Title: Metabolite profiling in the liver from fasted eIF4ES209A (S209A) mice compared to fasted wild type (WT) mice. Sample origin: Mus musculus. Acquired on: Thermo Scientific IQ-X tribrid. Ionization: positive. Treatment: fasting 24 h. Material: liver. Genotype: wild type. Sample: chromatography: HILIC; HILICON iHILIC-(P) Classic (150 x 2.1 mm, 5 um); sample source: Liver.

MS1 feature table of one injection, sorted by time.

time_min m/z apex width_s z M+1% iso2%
6.69 147.076 1.4e5 12 - - -
6.69 255.091 1.2e5 21 - - -
6.69 104.075 1.2e5 9 - - -
6.69 370.247 1.0e5 20 - - -
6.69 115.123 1.0e5 23 - - -
6.69 169.097 9.7e4 18 - - -
6.69 157.061 9.0e4 20 - - -
6.69 194.118 8.3e4 23 - - -
6.69 239.139 8.2e4 23 - - -
6.69 210.076 7.8e4 8 - - -
6.69 187.108 7.7e4 17 - - -
6.69 171.089 7.7e4 20 - - -
6.69 128.071 7.4e4 20 - - -
6.69 219.098 7.3e4 8 - - -
6.69 106.075 7.2e4 8 - - -
6.69 143.082 7.2e4 21 - - -
6.69 111.092 6.9e4 21 - - -
6.69 166.072 6.2e4 9 - - -
6.69 359.104 5.9e4 8 - - -
6.69 383.218 5.5e4 6 - - -
6.69 126.055 5.3e4 26 - - -
6.69 423.183 5.2e4 15 - - -
6.69 248.149 5.1e4 17 - - -
6.69 114.091 4.5e4 20 - - -
6.69 126.066 4.4e4 17 - - -
6.72 118.088 4.8e5 9 - - -
6.72 88.112 2.8e5 27 - - -
6.72 196.073 2.1e5 6 - - -
6.72 118.080 1.5e5 8 - - -
6.72 315.159 1.4e5 11 - - -
6.72 175.126 1.2e5 11 - - -
6.72 166.086 1.1e5 51 - - -
6.72 572.195 8.5e4 8 - - -
6.72 365.208 7.7e4 18 - - -
6.72 70.065 7.3e4 18 - - -
6.72 129.102 6.6e4 8 - - -
6.72 157.097 6.1e4 17 - - -
6.72 224.151 5.9e4 18 - - -
6.72 440.206 5.2e4 12 - - -
6.72 84.081 4.1e4 18 - - -
6.74 247.129 3.9e5 11 - - -
6.74 190.119 2.9e5 9 - - -
6.74 125.071 2.1e5 20 - - -
6.74 112.076 1.5e5 11 - - -
6.74 400.133 1.5e5 9 - - -
6.74 197.090 1.2e5 6 - - -
6.74 119.083 1.0e5 9 - - -
6.74 329.174 9.7e4 9 - - -
6.74 272.126 9.6e4 12 - - -
6.74 341.146 9.3e4 8 - - -
6.74 533.166 8.4e4 6 - - -
6.74 139.110 4.2e4 15 - - -
6.74 458.217 4.1e4 8 - - -
6.74 235.081 4.0e4 11 - - -
6.77 378.151 5.0e5 9 1 14 -
6.77 246.145 3.9e5 9 1 11 -
6.77 118.081 2.2e5 8 - - -
6.77 144.077 1.2e5 8 - - -
6.77 234.097 1.0e5 9 - - -
6.77 82.065 9.3e4 9 - - -
6.77 304.100 7.9e4 11 - - -
6.77 100.077 4.0e4 6 - - -
6.79 362.139 5.2e5 11 1 14 -
6.79 275.070 3.4e5 9 - - -
6.79 388.058 2.7e5 11 1 13 -
6.79 156.102 9.7e4 9 - - -
6.79 263.160 6.9e4 8 - - -
6.79 453.165 6.5e4 9 - - -
6.82 274.092 3.6e5 11 1 12 -
6.82 132.066 2.8e5 11 - - -
6.82 292.103 2.5e5 9 - - -
6.82 74.096 2.3e5 27 - - -
6.82 132.077 1.8e5 9 - - -
6.82 560.206 1.2e5 9 - - -
6.82 824.149 1.0e5 9 - - -
6.82 87.279 9.3e4 11 - - -
6.82 87.280 7.8e4 11 - - -
6.82 179.049 7.5e4 9 - - -
6.82 172.153 6.8e4 21 - - -
6.82 230.096 6.5e4 11 - - -
6.82 583.172 6.0e4 8 - - -
6.82 364.129 5.8e4 9 - - -
6.82 248.132 5.3e4 9 - - -
6.82 161.165 5.0e4 11 - - -
6.82 126.103 4.7e4 15 - - -
6.82 257.222 4.7e4 11 - - -
6.82 97.991 4.3e4 12 - - -
6.82 343.235 4.2e4 12 - - -
6.85 310.114 5.3e5 9 1 16 -
6.85 160.097 3.5e5 20 1 9 -
6.85 364.197 1.7e5 6 - - -
6.85 100.039 1.3e5 8 - - -
6.85 349.098 1.3e5 9 - - -
6.85 324.149 1.3e5 20 - - -
6.85 288.193 1.2e5 11 - - -
6.85 347.103 1.2e5 9 - - -
6.85 99.055 1.2e5 21 - - -
6.85 169.134 1.0e5 21 - - -
6.85 212.165 9.8e4 18 - - -
6.85 194.154 8.7e4 23 - - -
